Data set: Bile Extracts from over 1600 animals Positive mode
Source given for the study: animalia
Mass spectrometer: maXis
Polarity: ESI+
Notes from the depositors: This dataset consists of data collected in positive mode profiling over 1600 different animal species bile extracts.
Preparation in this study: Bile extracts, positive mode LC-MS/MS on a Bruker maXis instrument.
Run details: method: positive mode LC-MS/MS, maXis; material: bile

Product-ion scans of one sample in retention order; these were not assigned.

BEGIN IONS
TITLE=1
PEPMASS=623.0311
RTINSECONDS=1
289.9443 7
331.9541 9
351.9598 7
353.9566 6
393.9695 23
413.9759 15
415.9750 15
455.9847 18
475.9935 23
477.9881 36
540.0057 98
541.0087 14
558.0154 32
623.0317 100
END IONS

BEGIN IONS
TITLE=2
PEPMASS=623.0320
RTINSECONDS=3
289.9431 8
331.9523 11
351.9548 7
393.9699 22
413.9761 13
415.9742 12
455.9884 19
475.9916 23
477.9913 39
478.9882 6
540.0038 97
541.0064 10
558.0172 34
623.0322 100
END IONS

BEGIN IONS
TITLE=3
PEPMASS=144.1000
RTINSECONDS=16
97.0235 6
102.0512 16
103.0557 5
112.0882 6
115.0521 8
128.0607 6
131.0202 5
144.0989 100
END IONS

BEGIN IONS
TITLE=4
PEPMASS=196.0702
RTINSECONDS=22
96.0400 8
120.0068 12
121.0367 100
122.0298 13
124.0487 9
150.0296 6
150.0527 6
150.0821 9
152.0395 6
154.0733 12
166.0810 5
167.0621 9
173.0307 7
179.0939 8
END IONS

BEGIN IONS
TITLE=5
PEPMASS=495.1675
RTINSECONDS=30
157.0135 7
163.0001 22
166.0810 6
167.0093 6
173.0403 7
199.0191 100
200.0237 10
256.0186 7
258.9893 6
259.0778 98
260.0701 8
261.1003 8
276.0681 6
311.0534 8
END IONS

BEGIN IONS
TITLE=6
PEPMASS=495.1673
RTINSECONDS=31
163.0011 11
181.0073 7
186.9878 6
199.0205 100
199.9897 7
200.0260 7
201.0198 8
217.0339 13
218.0321 5
231.0591 5
259.0313 14
259.0774 94
260.0820 13
261.0834 9
END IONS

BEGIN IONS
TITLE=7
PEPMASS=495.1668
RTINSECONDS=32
147.0027 5
151.0623 7
162.9992 20
181.0074 16
199.0233 100
200.0227 16
217.0278 16
231.1844 5
258.0277 5
259.0265 6
259.0768 100
260.0806 19
261.0875 5
261.1169 6
END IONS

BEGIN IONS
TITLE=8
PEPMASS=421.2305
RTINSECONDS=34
141.0858 10
146.9796 60
166.0853 4
177.0376 6
191.0221 5
203.0368 22
221.0547 67
241.1723 6
247.0746 4
259.0842 5
321.1431 100
322.1398 16
373.1249 5
421.2250 99
END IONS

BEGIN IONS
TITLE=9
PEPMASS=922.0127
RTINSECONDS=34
119.0090 1
173.0436 1
263.0210 1
275.0742 1
305.0893 1
422.2356 1
463.0330 1
588.9592 1
644.0080 2
677.9600 2
723.8584 1
789.9688 3
917.0013 1
922.0139 100
END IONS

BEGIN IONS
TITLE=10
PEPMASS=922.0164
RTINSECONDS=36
227.0048 1
239.0330 1
247.9947 2
320.1018 1
524.9144 1
622.0353 1
677.9172 2
677.9745 2
789.8837 2
789.9506 3
789.9958 2
922.0088 100
END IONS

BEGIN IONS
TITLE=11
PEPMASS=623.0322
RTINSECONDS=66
289.9395 7
331.9526 12
351.9598 8
393.9685 22
413.9731 15
415.9699 14
455.9844 20
457.9813 6
475.9932 21
477.9889 40
540.0054 100
541.0079 15
558.0156 34
623.0318 96
END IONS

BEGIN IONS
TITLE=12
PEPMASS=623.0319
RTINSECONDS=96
289.9397 8
331.9543 13
351.9542 7
393.9702 20
413.9766 14
415.9736 17
455.9843 17
475.9935 22
477.9902 43
478.9919 6
540.0057 100
541.0125 12
558.0184 34
623.0326 99
END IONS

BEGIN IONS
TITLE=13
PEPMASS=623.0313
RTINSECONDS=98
289.9429 8
331.9552 9
351.9592 10
393.9685 23
413.9748 12
415.9694 12
455.9848 17
457.9839 5
475.9941 21
477.9889 35
540.0058 96
541.0079 11
558.0153 32
623.0314 100
END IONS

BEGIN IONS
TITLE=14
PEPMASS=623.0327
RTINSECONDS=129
289.9468 6
331.9524 14
351.9545 7
393.9666 22
413.9743 17
415.9704 16
455.9865 21
475.9950 22
477.9886 40
478.9859 7
540.0046 100
541.0096 12
558.0173 34
623.0318 98
END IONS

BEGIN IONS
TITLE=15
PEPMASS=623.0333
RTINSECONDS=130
289.9427 7
331.9526 13
351.9612 6
393.9697 19
413.9745 13
415.9740 13
455.9854 22
457.9781 7
475.9928 23
477.9864 37
540.0046 95
541.0080 12
558.0156 32
623.0292 100
END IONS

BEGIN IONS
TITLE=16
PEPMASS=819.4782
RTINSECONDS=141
198.1273 3
222.0782 4
280.0932 3
304.9234 4
321.1408 12
322.1687 4
376.9865 4
421.0671 4
421.1039 4
421.1565 10
421.2315 100
422.1492 3
422.2134 11
422.2363 18
END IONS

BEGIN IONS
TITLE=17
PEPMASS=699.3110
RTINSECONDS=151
146.9794 7
203.0479 4
221.0486 4
321.1444 22
322.1416 5
421.1193 5
421.2318 100
422.1899 5
422.2320 20
END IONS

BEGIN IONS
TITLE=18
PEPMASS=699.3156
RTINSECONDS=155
146.9794 5
164.9879 3
203.0398 4
321.1398 23
322.1419 3
421.1140 5
421.2310 100
422.1729 4
422.2347 34
423.2434 3
END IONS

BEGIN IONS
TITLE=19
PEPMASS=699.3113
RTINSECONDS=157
146.9765 13
203.0334 4
221.0480 5
301.0750 3
321.1409 19
421.2322 100
422.1819 3
422.2373 27
423.2439 4
END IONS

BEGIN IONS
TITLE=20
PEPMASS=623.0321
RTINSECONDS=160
289.9398 8
331.9519 10
351.9620 10
353.9498 7
393.9699 21
413.9761 15
415.9710 15
455.9873 18
475.9941 23
477.9886 46
540.0046 100
541.0069 12
558.0164 35
623.0329 96
END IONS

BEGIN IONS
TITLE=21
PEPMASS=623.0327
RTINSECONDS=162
331.9521 12
351.9638 8
393.9695 21
413.9781 15
415.9713 14
455.9876 21
457.9774 7
475.9925 18
477.9918 38
478.9791 7
540.0047 100
540.9979 9
558.0143 31
623.0330 93
END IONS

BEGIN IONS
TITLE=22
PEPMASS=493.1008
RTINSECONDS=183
289.0728 3
317.0669 100
318.0702 22
319.0643 30
493.1058 5
END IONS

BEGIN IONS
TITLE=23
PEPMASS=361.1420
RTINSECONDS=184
199.1223 41
200.0902 23
213.1006 18
214.1065 10
227.1136 15
228.0630 9
228.0893 11
255.1118 53
271.1079 11
272.0962 10
273.1217 100
274.1209 17
283.1103 40
301.1154 29
END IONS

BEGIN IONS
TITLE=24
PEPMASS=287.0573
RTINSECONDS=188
107.0442 8
140.0233 30
141.0294 6
142.0220 10
158.0443 10
164.9827 6
165.0199 85
166.0263 8
167.0208 26
193.0184 11
223.0915 6
224.0946 32
259.0619 20
287.0550 100
END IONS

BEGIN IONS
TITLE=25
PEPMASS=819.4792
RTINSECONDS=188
146.9796 6
210.1149 4
287.0439 4
299.1353 4
301.1192 4
321.1341 13
322.1455 3
399.2565 6
421.1204 5
421.2297 100
422.2315 17
423.2299 4
END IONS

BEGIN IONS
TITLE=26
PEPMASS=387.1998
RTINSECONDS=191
95.0846 4
105.0672 5
107.0820 7
119.0821 31
121.0974 3
123.1150 5
133.0992 100
134.1021 10
135.1132 29
141.0165 4
147.1163 4
175.1461 98
176.1498 11
193.1519 6
END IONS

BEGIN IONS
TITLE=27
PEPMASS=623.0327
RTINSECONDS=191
289.9433 8
331.9519 12
351.9614 8
393.9688 20
413.9761 16
415.9723 11
455.9895 20
457.9819 7
475.9952 23
477.9900 41
540.0063 100
541.0031 13
558.0157 32
623.0337 94
END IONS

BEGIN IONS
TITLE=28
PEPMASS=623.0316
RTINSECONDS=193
289.9462 6
331.9521 11
351.9604 10
393.9701 24
413.9760 17
415.9707 14
455.9879 23
457.9791 8
475.9943 22
477.9897 41
540.0043 100
541.0067 11
558.0167 35
623.0300 95
END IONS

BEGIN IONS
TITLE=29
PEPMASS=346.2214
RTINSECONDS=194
121.0986 10
139.1132 22
140.1147 7
144.1005 20
153.0674 9
157.1047 7
167.1086 7
173.1286 7
233.0386 11
241.1418 100
242.1443 21
251.0424 10
327.0752 26
328.0840 7
END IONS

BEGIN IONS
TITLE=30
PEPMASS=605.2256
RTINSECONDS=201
133.0986 20
145.0975 33
147.1146 16
157.0988 32
159.1163 22
183.1170 21
211.1469 17
253.1936 29
267.2113 18
277.1915 48
295.2002 100
296.2069 41
313.2141 82
393.1682 23
END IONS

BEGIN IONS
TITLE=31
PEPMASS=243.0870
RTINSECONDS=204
118.0652 4
130.0644 9
145.0740 22
170.0716 19
172.0844 97
173.0866 17
190.0968 8
198.0663 51
199.0671 11
200.0797 21
216.0766 100
217.0801 14
218.0914 4
243.0876 65
END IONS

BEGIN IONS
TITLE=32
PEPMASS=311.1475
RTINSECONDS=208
136.0496 4
151.0767 12
154.0595 16
169.0896 8
182.0576 23
197.0790 100
198.0488 4
198.0828 12
237.1636 4
261.1120 5
271.2635 6
279.0733 5
291.1824 5
309.1644 5
END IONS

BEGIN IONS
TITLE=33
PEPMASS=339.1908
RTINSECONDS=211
117.0730 4
126.0892 5
136.0450 4
136.0730 37
164.0165 4
164.0691 100
165.0401 3
165.0720 6
182.0821 13
199.1524 4
216.9751 4
251.1197 5
END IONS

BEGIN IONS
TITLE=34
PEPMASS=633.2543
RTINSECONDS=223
175.1156 4
227.1172 9
241.0946 11
255.1098 100
256.1116 23
257.1253 11
274.1283 4
283.1013 28
284.1079 5
301.0652 6
301.1133 53
302.1151 13
303.1266 7
323.0981 6
END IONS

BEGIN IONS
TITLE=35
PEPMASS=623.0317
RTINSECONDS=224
290.9238 6
331.9514 13
351.9564 8
393.9691 19
413.9783 10
415.9728 13
455.9854 17
457.9847 6
475.9919 20
477.9894 38
540.0078 100
541.0085 12
558.0161 29
623.0329 90
END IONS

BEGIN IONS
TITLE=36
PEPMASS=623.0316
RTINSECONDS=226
289.0553 7
289.9435 8
331.9507 11
351.9589 7
393.9674 23
413.9737 13
415.9676 14
455.9864 18
475.9920 22
477.9873 35
540.0057 95
541.0104 16
558.0164 34
623.0322 100
END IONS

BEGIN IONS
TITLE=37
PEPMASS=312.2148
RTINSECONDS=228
177.0508 8
199.0927 8
199.1254 9
210.0878 13
212.0940 18
227.1170 44
240.0818 8
253.1417 9
254.0566 74
255.1084 38
269.1280 8
272.1118 13
282.0497 100
300.0608 47
END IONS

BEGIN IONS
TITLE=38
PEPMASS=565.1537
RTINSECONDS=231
359.0765 26
360.0774 5
374.0993 13
375.1073 3
389.1207 100
390.1253 24
391.1315 5
565.1470 3
END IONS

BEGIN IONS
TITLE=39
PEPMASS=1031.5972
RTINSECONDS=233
126.0199 8
319.2408 4
337.2476 12
338.2595 4
355.2647 7
462.2653 91
463.2694 27
464.2672 9
480.2772 100
481.2777 28
482.2723 8
498.2844 46
499.2932 13
500.2900 3
END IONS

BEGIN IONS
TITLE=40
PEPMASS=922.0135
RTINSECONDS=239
179.1396 3
201.1606 4
243.1588 2
313.2138 3
315.2307 4
317.2432 3
331.2258 7
332.2311 4
333.2363 4
335.2149 4
370.2355 3
387.2179 3
421.2265 3
922.0130 100
END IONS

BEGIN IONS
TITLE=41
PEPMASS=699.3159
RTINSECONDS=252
199.0736 8
299.1669 6
301.0730 100
302.0309 3
302.0783 17
303.0698 30
304.0758 4
353.2316 3
421.2241 4
END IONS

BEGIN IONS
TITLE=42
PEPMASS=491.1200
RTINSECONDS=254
219.0909 3
238.0402 8
255.0667 100
256.0701 16
257.0641 26
258.0668 3
271.0622 34
272.0649 6
273.0596 10
END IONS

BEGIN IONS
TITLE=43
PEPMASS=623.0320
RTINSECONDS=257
289.9430 8
331.9525 11
351.9592 9
393.9701 20
413.9767 14
415.9706 16
455.9868 18
457.9867 7
475.9925 19
477.9882 39
540.0066 91
541.0116 15
558.0176 34
623.0316 100
END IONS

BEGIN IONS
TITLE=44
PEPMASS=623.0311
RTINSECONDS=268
289.9383 8
331.9532 11
351.9584 9
393.9704 26
413.9791 18
415.9736 14
455.9880 20
475.9932 26
477.9891 38
478.9834 5
540.0041 100
541.0108 11
558.0185 34
623.0328 94
END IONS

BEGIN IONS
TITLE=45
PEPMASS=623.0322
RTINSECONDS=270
289.9432 7
331.9513 11
333.9477 5
351.9604 7
393.9708 20
413.9768 14
415.9729 14
455.9870 18
475.9936 27
477.9893 37
540.0054 100
541.0134 12
558.0161 35
623.0331 96
END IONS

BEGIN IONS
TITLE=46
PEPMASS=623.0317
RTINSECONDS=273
289.9418 6
331.9526 11
351.9611 9
393.9699 21
413.9774 11
415.9720 13
455.9872 18
457.9858 6
475.9932 21
477.9894 36
540.0058 100
541.0082 12
558.0174 31
623.0308 97
END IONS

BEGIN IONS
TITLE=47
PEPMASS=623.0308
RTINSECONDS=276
289.9427 5
331.9538 10
351.9581 9
393.9704 22
413.9745 15
415.9719 14
455.9872 19
457.9859 5
475.9913 21
477.9889 37
540.0052 100
541.0093 13
558.0165 33
623.0308 94
END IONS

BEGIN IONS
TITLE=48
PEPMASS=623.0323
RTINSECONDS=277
289.9411 7
331.9523 11
351.9548 7
393.9685 21
413.9768 13
415.9725 12
455.9865 21
457.9796 6
475.9943 23
477.9892 38
540.0070 98
541.0076 12
558.0168 33
623.0310 100
END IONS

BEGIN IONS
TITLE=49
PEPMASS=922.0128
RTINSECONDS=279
201.1634 2
215.1790 2
302.1412 3
464.1748 3
464.2805 57
465.2820 15
466.1788 2
466.2837 7
467.2801 2
482.2976 7
483.2896 2
522.2628 2
789.9960 3
922.0181 100
END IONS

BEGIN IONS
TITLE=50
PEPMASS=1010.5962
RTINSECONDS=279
464.2805 100
465.2861 26
466.2865 11
467.2856 4
482.2924 34
483.3033 11
500.3042 9
501.2997 4
504.2723 3
522.2865 33
523.2915 13
999.6109 5
END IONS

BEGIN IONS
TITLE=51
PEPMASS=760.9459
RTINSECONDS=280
184.0703 10
339.2642 3
464.2823 100
465.2869 39
466.2848 11
482.2931 15
483.2946 5
486.2645 25
487.2633 8
504.2770 27
505.2797 6
522.2859 56
523.2910 11
524.2795 4
END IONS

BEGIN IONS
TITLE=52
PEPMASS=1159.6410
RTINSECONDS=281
464.2813 52
465.2847 16
466.2965 100
467.2998 30
468.2982 7
482.2891 12
483.2948 3
484.3048 17
485.3143 5
642.3300 6
END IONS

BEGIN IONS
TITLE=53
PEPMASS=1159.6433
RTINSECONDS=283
341.2834 3
464.2819 97
465.2770 22
466.2966 100
467.2993 37
468.2944 10
482.2949 21
483.2859 4
484.3061 19
485.3195 5
500.3044 7
642.3016 4
642.3378 6
643.3325 4
END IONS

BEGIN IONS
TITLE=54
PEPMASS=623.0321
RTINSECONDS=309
331.9537 12
351.9578 9
393.9693 23
395.2943 9
397.3080 7
413.9794 15
415.9730 14
455.9853 21
475.9938 22
477.9919 33
540.0062 88
541.0107 10
558.0199 32
623.0332 100
END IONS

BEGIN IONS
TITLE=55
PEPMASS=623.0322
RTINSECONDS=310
331.9525 12
351.9585 8
393.9695 23
395.2924 18
413.3029 13
413.9782 17
415.9731 20
455.9894 17
475.9952 27
477.9900 45
540.0052 100
541.0101 13
558.0161 38
623.0328 96
END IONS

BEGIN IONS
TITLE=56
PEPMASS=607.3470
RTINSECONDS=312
199.0180 21
201.1650 28
255.2099 30
269.1897 32
297.2138 25
381.3122 53
395.2896 100
396.2985 39
397.3047 30
399.3239 31
413.3054 38
429.2982 44
431.3147 34
605.3122 35
END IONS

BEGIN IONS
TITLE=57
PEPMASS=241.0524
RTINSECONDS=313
138.0085 4
140.0086 2
163.0042 17
164.0060 2
165.0021 7
178.0551 1
181.0160 10
183.0114 2
199.0188 5
201.0240 3
205.0767 2
206.0668 1
214.0368 1
241.0515 100
END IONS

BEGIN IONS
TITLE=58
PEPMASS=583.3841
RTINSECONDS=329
135.1128 31
141.0166 83
149.1302 36
161.1321 35
163.1509 31
175.1452 22
189.1642 36
203.1785 38
215.1792 47
255.2022 23
257.2179 28
353.3181 79
354.3194 26
371.3311 100
END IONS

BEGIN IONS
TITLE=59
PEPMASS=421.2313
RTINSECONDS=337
146.9816 77
203.0441 18
221.0546 59
222.0634 7
321.1421 90
322.1437 9
361.0794 15
369.2787 9
371.0708 18
388.9739 6
389.0861 73
390.0941 16
419.1331 26
421.2324 100
END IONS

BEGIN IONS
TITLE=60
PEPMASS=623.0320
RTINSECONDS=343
204.9757 6
289.9428 9
331.9517 14
351.9587 7
393.9715 25
413.9752 9
415.9725 13
455.9875 18
475.9933 24
477.9885 40
540.0059 100
541.0101 10
558.0135 31
623.0325 87
END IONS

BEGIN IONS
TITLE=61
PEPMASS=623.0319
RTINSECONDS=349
331.9551 12
351.9607 7
353.9576 7
393.9706 22
395.9682 8
413.9750 16
415.9745 18
455.9881 23
475.9920 25
477.9890 37
540.0081 100
541.0097 13
558.0142 42
623.0302 84
END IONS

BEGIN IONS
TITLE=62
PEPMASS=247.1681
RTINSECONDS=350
109.0622 7
120.0898 6
121.0669 6
133.0591 9
135.0786 26
148.0818 12
149.0561 8
149.0886 8
153.0903 59
176.0824 91
177.0909 100
178.0895 8
193.0861 7
247.1672 48
END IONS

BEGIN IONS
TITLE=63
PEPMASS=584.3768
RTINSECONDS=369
135.1134 20
141.0154 31
149.1295 24
177.1204 12
177.1402 13
189.1665 14
203.1744 17
209.1549 22
223.1614 12
237.1869 13
323.2708 34
341.2751 16
373.3061 100
374.3068 32
END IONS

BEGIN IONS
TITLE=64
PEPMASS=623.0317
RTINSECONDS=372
287.9451 7
289.9410 10
331.9504 14
351.9568 8
393.9698 25
413.9804 17
415.9725 14
455.9882 19
475.9943 19
477.9880 41
540.0071 100
541.0124 15
558.0164 34
623.0342 93
END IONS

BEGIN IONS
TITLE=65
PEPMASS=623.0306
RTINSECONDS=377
291.9368 5
311.9467 7
331.9568 11
351.9590 8
393.9710 25
413.9738 12
415.9686 10
455.9869 20
475.9949 24
477.9896 40
540.0069 100
541.0084 15
558.0178 33
623.0309 93
END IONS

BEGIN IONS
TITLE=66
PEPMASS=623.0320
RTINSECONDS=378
331.9503 16
333.9474 7
351.9605 16
353.9573 9
393.9685 23
413.9716 15
415.9722 14
455.9840 21
475.9949 33
477.9887 48
540.0065 100
541.0018 12
558.0178 42
623.0305 92
END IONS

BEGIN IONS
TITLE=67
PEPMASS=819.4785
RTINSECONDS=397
146.9810 4
184.0709 36
185.0731 5
221.0548 4
321.1403 17
322.1429 6
421.2307 100
422.2350 22
423.2350 3
END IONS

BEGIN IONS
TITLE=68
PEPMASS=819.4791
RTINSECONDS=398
184.0709 30
321.0998 4
321.1456 13
421.2318 100
422.2336 17
423.2395 5
END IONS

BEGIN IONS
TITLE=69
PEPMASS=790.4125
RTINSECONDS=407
146.9796 3
184.0714 45
185.0750 4
321.1422 13
421.2298 100
422.2348 22
423.2321 3
END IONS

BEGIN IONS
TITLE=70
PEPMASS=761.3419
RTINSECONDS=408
184.0711 100
185.0744 10
392.1618 46
393.1682 11
394.1685 3
421.2283 4
END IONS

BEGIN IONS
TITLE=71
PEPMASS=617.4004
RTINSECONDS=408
146.9754 3
264.2663 4
309.1983 3
393.9779 3
413.9814 4
421.2222 3
475.9766 3
477.9868 4
505.2321 3
539.9875 7
540.0145 9
558.0139 3
615.3897 3
617.4039 100
END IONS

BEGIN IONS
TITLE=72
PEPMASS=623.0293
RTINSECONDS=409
289.9365 7
331.9501 13
351.9563 10
353.9570 6
393.9696 24
413.9740 20
415.9715 13
455.9823 19
475.9933 19
477.9857 41
540.0070 85
541.0071 15
558.0187 40
623.0319 100
END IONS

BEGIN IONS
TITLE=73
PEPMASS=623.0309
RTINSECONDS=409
289.9416 8
331.9528 12
351.9553 8
353.9448 7
393.9686 30
413.9786 14
415.9726 14
455.9892 21
475.9979 22
477.9912 43
540.0045 100
541.0085 14
558.0171 39
623.0323 92
END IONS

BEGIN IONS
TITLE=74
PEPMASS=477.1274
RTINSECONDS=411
147.1154 5
175.1102 100
176.1148 14
193.1138 3
326.1202 10
END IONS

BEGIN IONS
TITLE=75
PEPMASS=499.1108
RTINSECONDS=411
104.1010 4
184.0703 6
185.0775 6
208.0803 3
297.0093 4
297.2788 3
348.0145 8
348.0996 100
349.1030 20
350.0792 4
350.1055 4
440.3350 3
499.1080 19
END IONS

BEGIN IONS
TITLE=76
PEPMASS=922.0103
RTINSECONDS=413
95.0858 6
170.0497 5
184.0761 13
226.9474 5
263.2364 5
301.1042 6
301.1451 6
421.2342 22
688.7778 5
790.0046 6
922.0179 100
END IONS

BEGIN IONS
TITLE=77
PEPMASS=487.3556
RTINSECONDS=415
107.0891 6
118.0877 7
197.1338 4
201.0956 4
283.1623 7
284.1584 5
317.1685 4
321.1418 5
339.2322 15
359.0091 5
393.2344 11
414.2001 4
421.2277 6
487.3591 100
END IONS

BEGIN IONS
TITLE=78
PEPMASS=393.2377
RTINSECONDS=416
98.9757 3
107.0850 3
147.1188 4
177.1261 13
178.1249 4
184.0706 13
195.1142 5
201.0850 3
264.2659 4
283.1707 7
284.1602 4
285.1691 5
303.1826 6
393.2418 100
END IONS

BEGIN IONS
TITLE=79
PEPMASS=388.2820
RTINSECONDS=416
121.0989 5
133.0994 3
147.1157 7
175.1103 10
283.1673 100
284.1711 16
339.2293 10
END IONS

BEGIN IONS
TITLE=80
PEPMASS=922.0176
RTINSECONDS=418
168.0453 7
177.0086 6
184.0765 13
185.0760 5
233.2311 6
244.9969 7
264.2572 6
301.1260 8
302.1425 6
421.2290 13
483.3621 6
520.8177 8
840.5654 5
922.0092 100
END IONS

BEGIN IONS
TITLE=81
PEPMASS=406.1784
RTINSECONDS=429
149.0222 14
163.1216 6
184.0670 53
187.9953 7
233.1936 7
239.0266 11
255.1761 15
264.2691 10
265.2830 10
273.1129 6
294.0495 9
331.2237 8
349.1539 8
406.1787 100
END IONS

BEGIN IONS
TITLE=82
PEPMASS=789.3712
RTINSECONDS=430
184.0716 100
185.0753 8
406.1779 76
407.1823 21
408.1800 5
END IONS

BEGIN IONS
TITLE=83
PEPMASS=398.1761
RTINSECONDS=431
176.0818 7
177.0890 17
247.1673 100
248.1713 16
END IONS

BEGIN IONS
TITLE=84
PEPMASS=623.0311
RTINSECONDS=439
287.9447 7
289.9348 9
331.9504 15
351.9580 13
393.9652 24
413.9753 19
415.9692 15
455.9877 24
475.9943 30
477.9850 44
540.0043 100
541.0038 11
558.0116 31
623.0306 94
END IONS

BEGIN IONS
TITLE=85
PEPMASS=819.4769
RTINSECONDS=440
146.9810 5
184.0717 77
185.0759 11
221.0495 3
321.1410 12
421.2313 100
422.2296 20
END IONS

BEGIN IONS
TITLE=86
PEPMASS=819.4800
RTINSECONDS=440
146.9781 8
184.0716 90
185.0756 10
321.1444 13
421.2288 100
422.2325 21
423.2417 3
END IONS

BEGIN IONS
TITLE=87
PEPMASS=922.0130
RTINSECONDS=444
184.0703 25
257.1551 6
321.1472 7
367.1588 6
421.2239 32
422.2257 8
451.1326 6
521.2384 6
548.2237 7
659.9841 6
706.9934 6
789.9776 8
840.6747 7
922.0068 100
END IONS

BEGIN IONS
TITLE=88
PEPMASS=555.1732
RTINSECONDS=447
404.1629 100
405.1651 28
406.1631 8
555.1713 65
END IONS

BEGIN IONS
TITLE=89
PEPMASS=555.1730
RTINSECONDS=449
404.1623 100
405.1663 27
406.1629 6
555.1719 57
END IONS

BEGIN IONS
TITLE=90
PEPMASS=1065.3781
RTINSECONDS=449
231.1731 13
382.1807 100
383.1839 26
384.1815 7
533.1899 15
534.1926 5
END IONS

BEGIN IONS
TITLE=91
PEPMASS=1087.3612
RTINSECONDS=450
404.1637 5
555.1732 100
556.1765 33
557.1724 13
END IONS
